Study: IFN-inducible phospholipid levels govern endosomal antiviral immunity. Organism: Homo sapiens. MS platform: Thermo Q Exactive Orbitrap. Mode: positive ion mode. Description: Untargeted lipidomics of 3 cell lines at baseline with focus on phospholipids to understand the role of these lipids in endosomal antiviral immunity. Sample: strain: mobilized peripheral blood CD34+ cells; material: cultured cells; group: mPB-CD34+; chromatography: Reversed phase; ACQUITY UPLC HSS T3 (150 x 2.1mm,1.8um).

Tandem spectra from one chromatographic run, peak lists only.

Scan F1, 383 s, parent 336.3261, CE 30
60.0548	40
65.9468	35
89.0604	90
92.0747	63
92.0799	66
95.0861	100

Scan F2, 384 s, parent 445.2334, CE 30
59.0613	100
92.0751	19
92.0798	17
120.0616	18
155.8866	19
188.1735	18
203.8166	19
262.0997	17
443.3367	40

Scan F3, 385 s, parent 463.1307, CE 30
52.0251	20
59.0613	100
84.0671	26
92.0756	35
96.9358	24
128.9541	34
136.9399	30
171.1380	75
223.0640	61
225.0420	35
229.8952	30
237.0185	28
299.0622	61
301.0583	36

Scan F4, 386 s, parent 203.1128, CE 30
98.9757	100
114.9830	46
116.9863	53
118.9677	57
119.0192	42
134.9964	26
135.9563	26
141.1024	19
149.0229	96
158.9725	20
160.0456	34
176.9837	67
177.9806	74
201.1587	23

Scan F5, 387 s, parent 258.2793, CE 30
58.0661	9
98.9759	100
114.9829	9
116.9862	48
134.9965	17
140.0020	12
158.0126	22
158.9723	18
175.9854	10
176.0233	8
176.9831	27
177.0436	12
177.9815	6
258.2792	16

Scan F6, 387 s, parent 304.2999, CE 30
60.9861	30
91.0546	40
188.1619	31
189.7812	36
227.0534	42
240.2324	47
287.1037	38
304.2986	100

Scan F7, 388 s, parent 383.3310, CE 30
59.0612	100
128.9538	34
163.8400	32
383.3331	35

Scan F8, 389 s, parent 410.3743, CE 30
52.5982	4
54.3301	3
59.0613	100
61.5843	4
65.3432	4
72.5676	4
78.0623	4
95.4214	5
107.3929	4
143.5727	4
149.4900	4
150.3984	4
228.8978	5

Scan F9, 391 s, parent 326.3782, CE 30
56.0065	6
63.9469	6
67.9729	6
92.0744	13
92.0799	13
96.0305	7
104.8817	6
104.9930	7
268.2646	11
282.7385	8
300.8716	7
326.3776	100

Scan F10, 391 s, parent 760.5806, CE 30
65.9538	10
89.0603	24
92.0750	14
92.0800	10
184.0731	100
290.7068	10
297.9074	10
697.9408	12

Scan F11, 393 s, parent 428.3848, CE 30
59.0613	100
92.0763	19
99.9715	10
308.8521	12
379.1849	13

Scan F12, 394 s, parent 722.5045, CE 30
71.0864	41
89.0602	100
92.0752	50
92.0800	38
125.8740	32
133.0858	55
184.0733	39
261.2114	40
501.2004	39

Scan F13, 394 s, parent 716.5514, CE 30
51.0241	19
54.0450	16
59.8918	18
78.8934	21
89.0603	100
96.0256	20
133.0857	25
184.0726	43
264.2773	21
434.8665	20
443.0554	20
698.7135	24

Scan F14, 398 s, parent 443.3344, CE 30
59.0613	100
133.0502	12
188.1175	16
217.9674	12
230.1881	14
443.3323	77

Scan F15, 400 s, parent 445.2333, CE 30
59.0612	100
65.9003	12
92.0777	21
121.0304	14
161.1344	17
297.1404	16
357.8874	14
396.3682	14
398.0105	17
443.3387	36

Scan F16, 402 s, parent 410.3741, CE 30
59.0612	100
81.8892	8
92.0770	12
128.9531	11
263.9648	8
345.1887	9
406.8994	9

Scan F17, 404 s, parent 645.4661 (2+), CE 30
92.2505	33
112.6943	34
133.0857	100
167.3566	39
181.5905	39
276.9225	32
523.7639	42
712.6565	43

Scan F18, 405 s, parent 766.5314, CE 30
81.9105	38
89.0603	100
92.0768	48
96.0924	38
275.2218	51
276.8003	45
404.2954	59
762.4423	44

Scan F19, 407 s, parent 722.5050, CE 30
89.0603	100
92.0761	61
184.0727	51
247.2049	31
376.7000	26
398.0952	25
410.8694	22
487.0138	30

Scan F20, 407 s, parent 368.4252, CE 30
57.0707	13
92.0762	22
101.0604	17
102.1284	19
111.0444	20
129.0549	32
364.6688	18
368.4244	100

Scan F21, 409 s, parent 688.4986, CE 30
92.0770	73
125.0967	89
189.1116	60
227.1275	100
381.9615	45

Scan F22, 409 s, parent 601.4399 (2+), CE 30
89.0604	100
133.0860	81
136.5633	43
142.3669	39
143.9482	43
145.0261	37
200.7958	40
236.3123	38
238.7137	41
257.0622	39
262.5728	45
304.7398	45
337.4164	42
391.1449	46

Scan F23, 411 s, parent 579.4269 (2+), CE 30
81.0149	27
89.0602	100
133.0857	55
136.9403	42
172.9773	35
190.7258	29
200.5126	29
202.3618	33
203.1395	34
329.8546	31
339.5938	28
425.5709	35
462.1570	36
1122.6129	37

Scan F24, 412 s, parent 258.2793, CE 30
58.0661	14
98.9758	100
116.9862	49
134.9964	13
140.0019	11
158.0124	15
158.9727	19
159.0073	5
175.9850	10
176.0231	11
176.9834	26
177.0437	11
256.2623	6
258.2792	30

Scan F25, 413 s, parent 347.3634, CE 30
85.0068	16
85.0879	16
90.9828	16
104.9925	20
118.1230	100
133.1708	20
208.2231	17
212.0036	19
230.2477	48

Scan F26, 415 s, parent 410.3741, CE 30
59.0613	100
65.9911	8
152.0835	8
163.1492	8
208.9593	8
214.8581	8
334.7964	8

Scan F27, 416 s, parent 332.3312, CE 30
54.9376	31
89.0603	39
91.0547	36
92.0777	63
104.1073	40
134.0970	30
136.9404	54
141.0766	36
145.1243	35
198.0696	32
216.8275	40
230.2479	57
240.2680	61
332.3302	100

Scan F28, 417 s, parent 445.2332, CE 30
59.0613	100
59.9666	12
92.0770	35
128.9540	17
140.0558	17
326.7850	19
351.4347	21
443.3377	30

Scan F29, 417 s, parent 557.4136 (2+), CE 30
78.0884	33
78.9700	35
81.6744	43
89.0604	56
114.3963	34
133.0858	100
152.5060	39
215.0008	36
405.1504	48

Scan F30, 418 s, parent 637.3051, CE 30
57.0707	56
80.9803	43
89.0603	100
133.0860	51
184.0729	96
337.0247	67
393.0849	66
525.1789	62
581.2405	62

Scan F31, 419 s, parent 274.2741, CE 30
58.0662	21
76.0179	17
112.8962	34
132.1386	44
146.1538	100
165.0536	19
261.8254	23
261.8944	18
274.2731	66

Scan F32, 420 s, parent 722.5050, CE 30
75.9588	28
88.1126	43
89.0603	100
115.9364	33
116.9821	36
184.0726	70
184.8530	36
219.7551	37
622.2863	36
632.7822	35

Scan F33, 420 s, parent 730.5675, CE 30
85.0482	21
89.0602	57
92.0747	25
92.0794	39
95.9791	21
113.9549	21
184.0727	100
225.8578	20
358.0460	20
526.2423	19
588.4387	26
614.8734	21
714.3099	20
720.9776	22

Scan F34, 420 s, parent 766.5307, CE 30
89.0602	100
92.0765	64
184.0728	50
356.1982	46
675.9901	46

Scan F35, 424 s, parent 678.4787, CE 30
71.0861	42
89.0602	100
92.0745	66
92.0802	52
98.9189	26
133.0862	44
136.9393	49
184.0724	75
201.7653	36
226.0499	29
291.2292	30
295.9243	33
662.4654	40

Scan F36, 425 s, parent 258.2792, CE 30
58.0660	13
98.9758	100
116.9861	52
134.9965	10
135.0329	7
140.0018	11
158.0124	22
158.9723	20
175.9850	7
176.0231	7
176.9828	34
177.0436	13
256.2635	7
258.2787	28

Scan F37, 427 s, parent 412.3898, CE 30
53.9286	3
59.0613	100
69.0353	3
89.0600	4
92.9933	4
93.8936	3

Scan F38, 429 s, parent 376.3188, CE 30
51.8965	24
69.9140	27
81.9882	35
118.1229	100
258.2794	77
278.0045	35
376.3199	52

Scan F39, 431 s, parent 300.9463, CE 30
80.9485	31
86.0843	22
92.0755	42
92.0805	24
136.8458	21
136.9402	81
171.8577	21
240.2323	100

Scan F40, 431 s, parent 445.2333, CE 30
50.1920	12
59.0613	100
128.8466	15
143.3575	15
443.3370	20

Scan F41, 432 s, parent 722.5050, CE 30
70.9568	30
89.0602	100
92.0767	57
133.0862	55
184.0729	59
263.0791	35
369.7545	42

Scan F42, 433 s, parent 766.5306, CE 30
71.0860	56
89.0603	100
92.0748	49
184.0723	66
236.1432	44
328.9637	47
401.9422	46

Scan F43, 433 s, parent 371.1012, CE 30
59.0612	34
73.0476	47
91.0577	47
92.0785	27
111.0441	24
128.9536	39
129.0546	72
137.1425	22
260.9970	27
283.2629	60
285.0088	47
348.3040	24
368.4243	100
369.4273	33

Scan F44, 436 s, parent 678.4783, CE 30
89.0603	100
133.0859	61
184.0734	32
430.1785	39
513.4188	28
596.0562	27

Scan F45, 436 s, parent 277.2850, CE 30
57.0708	21
98.9759	100
116.9862	51
132.1382	30
134.9967	15
146.1539	70
149.0233	92
153.9671	14
158.0122	16
158.9724	23
176.0232	13
176.9833	33
177.0430	27
194.9933	12

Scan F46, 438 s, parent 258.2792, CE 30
58.0660	9
98.9759	100
114.9830	8
116.9861	40
134.9965	16
140.0017	9
158.0120	13
158.9726	17
175.9848	8
176.0228	8
176.9830	24
177.0433	11
256.2639	10
258.2787	25

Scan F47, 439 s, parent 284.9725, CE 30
57.0709	44
59.0613	57
81.0706	43
83.0861	57
104.9923	64
120.9664	100
136.9404	46
161.9680	41
205.7963	40
249.1838	73
272.1205	44

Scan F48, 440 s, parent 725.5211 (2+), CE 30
112.0866	29
133.0862	100
151.1326	40
177.1115	49
251.1380	36
259.4627	33
281.0361	33
434.4366	36
453.3479	35
773.2789	37
1394.9998	45
1399.9940	40

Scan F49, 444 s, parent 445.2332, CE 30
59.0613	100
92.0741	17
92.0791	28
298.1578	14

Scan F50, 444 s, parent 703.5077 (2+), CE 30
107.2939	17
114.0549	18
126.5398	17
133.0865	28
150.5805	18
184.0733	100
186.8217	22
244.7122	17
421.8752	20
432.0356	21
527.4262	19
528.4692	19
1232.5393	27

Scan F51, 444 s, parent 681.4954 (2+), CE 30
97.0373	41
103.3386	41
117.4399	41
133.0858	100
135.6225	36
142.1721	42
177.1130	69
191.9284	39
245.7973	40
394.0918	47
624.0415	46
1027.8251	47

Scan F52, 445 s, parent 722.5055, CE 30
89.0602	100
92.0741	52
92.0791	68
111.8560	36
129.9088	35
133.0854	48
184.0730	53
492.9475	40

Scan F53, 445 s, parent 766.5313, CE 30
57.0708	34
58.9019	36
60.9643	33
69.9280	33
76.9376	30
84.0273	34
89.0602	100
107.0024	35
125.9944	39
133.0869	41
184.0728	39
454.4307	40

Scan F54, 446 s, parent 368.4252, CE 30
59.0611	25
71.0862	18
102.1285	17
107.9669	23
128.9537	21
129.0548	45
147.0652	20
268.2608	22
273.1361	21
275.8947	21
277.7813	19
327.7338	17
368.4243	100

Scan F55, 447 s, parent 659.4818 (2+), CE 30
92.0758	77
92.0807	33
120.0465	32
123.4293	40
133.0860	100
142.7901	34
200.0313	35
664.7256	38
664.8402	38
893.0956	37
952.2043	43
1190.8469	37

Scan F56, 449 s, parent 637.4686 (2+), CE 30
89.0604	100
91.6807	19
117.0910	20
133.0859	93
174.6876	22
177.1112	31
204.4689	21
215.9104	23
364.2985	23
376.5461	21
518.0881	28
563.0699	23
822.7484	26
893.6373	25

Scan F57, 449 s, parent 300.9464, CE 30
80.9484	28
98.9759	20
104.9926	25
136.9402	100
184.2297	23
216.2629	21
240.2310	66
241.2395	22
242.2494	25

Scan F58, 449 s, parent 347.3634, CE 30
104.9929	29
118.1229	100
131.0083	19
141.1485	19
149.0233	30
172.1552	21
230.2477	49
285.3030	19

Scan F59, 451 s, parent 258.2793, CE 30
58.0660	7
98.9758	100
114.9828	6
116.9862	41
134.9967	12
135.9570	7
140.0019	11
158.0125	13
158.9724	19
175.9853	7
176.0232	10
176.9829	24
177.0433	17
258.2798	19

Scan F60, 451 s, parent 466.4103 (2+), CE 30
83.7482	25
85.1021	33
89.0603	100
99.7474	23
108.3451	22
112.4367	24
133.0858	70
136.9403	80
152.5732	25
154.8291	22
171.7791	29
178.1043	24
551.4584	25
